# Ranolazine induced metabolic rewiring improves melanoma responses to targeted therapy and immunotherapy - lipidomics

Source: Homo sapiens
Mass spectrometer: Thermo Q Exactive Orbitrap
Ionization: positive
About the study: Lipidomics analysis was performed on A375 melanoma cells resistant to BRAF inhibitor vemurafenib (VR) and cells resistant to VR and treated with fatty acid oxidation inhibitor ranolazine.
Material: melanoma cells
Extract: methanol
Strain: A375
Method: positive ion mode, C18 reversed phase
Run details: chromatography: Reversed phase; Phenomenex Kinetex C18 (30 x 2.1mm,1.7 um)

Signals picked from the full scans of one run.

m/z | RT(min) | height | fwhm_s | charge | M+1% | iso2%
171.1381 | 2.08 | 4.2e4 | 10 | - | - | -
459.2701 | 2.11 | 1.4e5 | 44 | - | - | -
433.2547 | 2.11 | 1.4e5 | 51 | - | - | -
389.2283 | 2.11 | 1.3e5 | 48 | - | - | -
363.2526 | 2.11 | 1.2e5 | 15 | - | - | -
377.2287 | 2.11 | 1.2e5 | 51 | - | - | -
477.2813 | 2.11 | 1.0e5 | 53 | - | - | -
375.2126 | 2.11 | 7.4e4 | 47 | - | - | -
419.2753 | 2.11 | 6.5e4 | 51 | - | - | -
385.2347 | 2.11 | 5.7e4 | 5 | - | - | -
309.1309 | 2.11 | 5.6e4 | 29 | - | - | -
267.1206 | 2.11 | 5.4e4 | 29 | - | - | -
457.2916 | 2.11 | 5.2e4 | 27 | - | - | -
387.2492 | 2.11 | 4.8e4 | 35 | - | - | -
211.1694 | 2.11 | 4.8e4 | 11 | - | - | -
228.1960 | 2.13 | 2.1e5 | 10 | - | - | -
417.2596 | 2.13 | 1.3e5 | 62 | - | - | -
421.2545 | 2.13 | 1.2e5 | 52 | - | - | -
329.1576 | 2.13 | 1.2e5 | 20 | - | - | -
365.2288 | 2.13 | 8.7e4 | 48 | - | - | -
172.1334 | 2.13 | 8.6e4 | 141 | - | - | -
719.5602 | 2.15 | 2.6e5 | 9 | - | - | -
284.2949 | 2.15 | 2.2e5 | 11 | - | - | -
754.6358 | 2.15 | 1.9e5 | 9 | - | - | -
1023.6517 | 2.15 | 1.0e5 | 9 | 1 | 69 | -
393.2979 | 2.15 | 7.5e4 | 8 | - | - | -
495.2917 | 2.17 | 1.1e5 | 37 | - | - | -
729.4331 | 2.17 | 8.6e4 | 9 | - | - | -
982.6246 | 2.17 | 8.6e4 | 6 | - | - | -
237.1487 | 2.17 | 8.0e4 | 80 | - | - | -
448.2547 | 2.17 | 6.6e4 | 44 | - | - | -
551.3190 | 2.17 | 5.7e4 | 34 | - | - | -
399.3263 | 2.17 | 5.5e4 | 6 | - | - | -
183.1381 | 2.17 | 5.1e4 | 13 | - | - | -
187.0966 | 2.17 | 4.5e4 | 21 | - | - | -
628.1945 | 2.19 | 2.7e5 | 4 | 1 | 55 | -
417.3686 | 2.19 | 2.0e5 | 6 | - | - | -
277.2849 | 2.19 | 1.9e5 | 6 | - | - | -
741.6403 | 2.19 | 1.2e5 | 8 | - | - | -
815.5915 | 2.19 | 1.2e5 | 4 | - | - | -
283.2634 | 2.19 | 1.2e5 | 42 | - | - | -
531.3288 | 2.19 | 1.2e5 | 49 | - | - | -
493.3126 | 2.19 | 1.1e5 | 51 | - | - | -
714.6060 | 2.19 | 1.0e5 | 8 | - | - | -
310.3104 | 2.19 | 9.7e4 | 5 | - | - | -
336.2016 | 2.19 | 9.3e4 | 53 | - | - | -
362.2172 | 2.19 | 9.2e4 | 63 | - | - | -
537.3389 | 2.19 | 9.0e4 | 48 | - | - | -
395.2262 | 2.19 | 8.6e4 | 39 | - | - | -
290.2692 | 2.19 | 8.5e4 | 16 | - | - | -
513.3014 | 2.19 | 8.0e4 | 33 | - | - | -
521.3080 | 2.19 | 7.9e4 | 46 | - | - | -
177.1275 | 2.19 | 7.3e4 | 63 | - | - | -
161.0962 | 2.19 | 7.0e4 | 22 | - | - | -
135.0806 | 2.19 | 6.8e4 | 35 | - | - | -
225.1486 | 2.19 | 6.6e4 | 53 | - | - | -
427.1943 | 2.19 | 6.4e4 | 11 | - | - | -
239.1643 | 2.19 | 6.3e4 | 49 | - | - | -
169.1225 | 2.19 | 6.1e4 | 55 | - | - | -
369.2275 | 2.19 | 6.0e4 | 24 | - | - | -
369.1530 | 2.19 | 5.8e4 | 24 | - | - | -
223.0638 | 2.19 | 5.5e4 | 28 | - | - | -
595.3808 | 2.19 | 5.3e4 | 10 | - | - | -
607.3811 | 2.19 | 5.3e4 | 24 | - | - | -
199.1695 | 2.19 | 4.8e4 | 73 | - | - | -
225.1126 | 2.19 | 4.8e4 | 21 | - | - | -
365.1949 | 2.19 | 4.7e4 | 11 | - | - | -
446.2382 | 2.19 | 4.1e4 | 8 | - | - | -
399.1775 | 2.21 | 1.0e5 | 32 | - | - | -
283.1539 | 2.21 | 9.7e4 | 59 | - | - | -
484.2708 | 2.21 | 9.1e4 | 54 | - | - | -
295.1906 | 2.21 | 8.8e4 | 56 | - | - | -
311.1853 | 2.21 | 8.4e4 | 64 | - | - | -
801.6740 | 2.21 | 7.9e4 | 10 | - | - | -
269.1382 | 2.21 | 7.5e4 | 41 | - | - | -
139.1118 | 2.21 | 7.1e4 | 71 | - | - | -
465.4315 | 2.21 | 7.0e4 | 16 | - | - | -
418.2437 | 2.21 | 6.8e4 | 53 | - | - | -
377.2156 | 2.21 | 6.7e4 | 56 | - | - | -
151.1119 | 2.21 | 6.6e4 | 66 | - | - | -
411.1997 | 2.21 | 6.5e4 | 29 | - | - | -
301.1645 | 2.21 | 6.4e4 | 49 | - | - | -
227.1643 | 2.21 | 6.3e4 | 60 | - | - | -
304.1754 | 2.21 | 6.2e4 | 46 | - | - | -
313.1639 | 2.21 | 6.2e4 | 34 | - | - | -
348.2016 | 2.21 | 6.0e4 | 53 | - | - | -
251.2008 | 2.21 | 5.9e4 | 126 | - | - | -
149.0962 | 2.21 | 5.9e4 | 33 | - | - | -
432.2592 | 2.21 | 5.8e4 | 41 | - | - | -
199.0967 | 2.21 | 5.6e4 | 33 | - | - | -
201.1124 | 2.21 | 5.6e4 | 27 | - | - | -
299.1485 | 2.21 | 5.3e4 | 39 | - | - | -
553.4950 | 2.21 | 5.2e4 | 10 | - | - | -
191.1796 | 2.21 | 5.2e4 | 28 | - | - | -
255.1224 | 2.21 | 5.1e4 | 32 | - | - | -
279.1953 | 2.21 | 4.8e4 | 30 | - | - | -
257.1387 | 2.21 | 4.7e4 | 23 | - | - | -
265.1801 | 2.21 | 4.6e4 | 23 | - | - | -
297.2065 | 2.21 | 4.6e4 | 15 | - | - | -
166.0864 | 2.21 | 4.2e4 | 18 | - | - | -
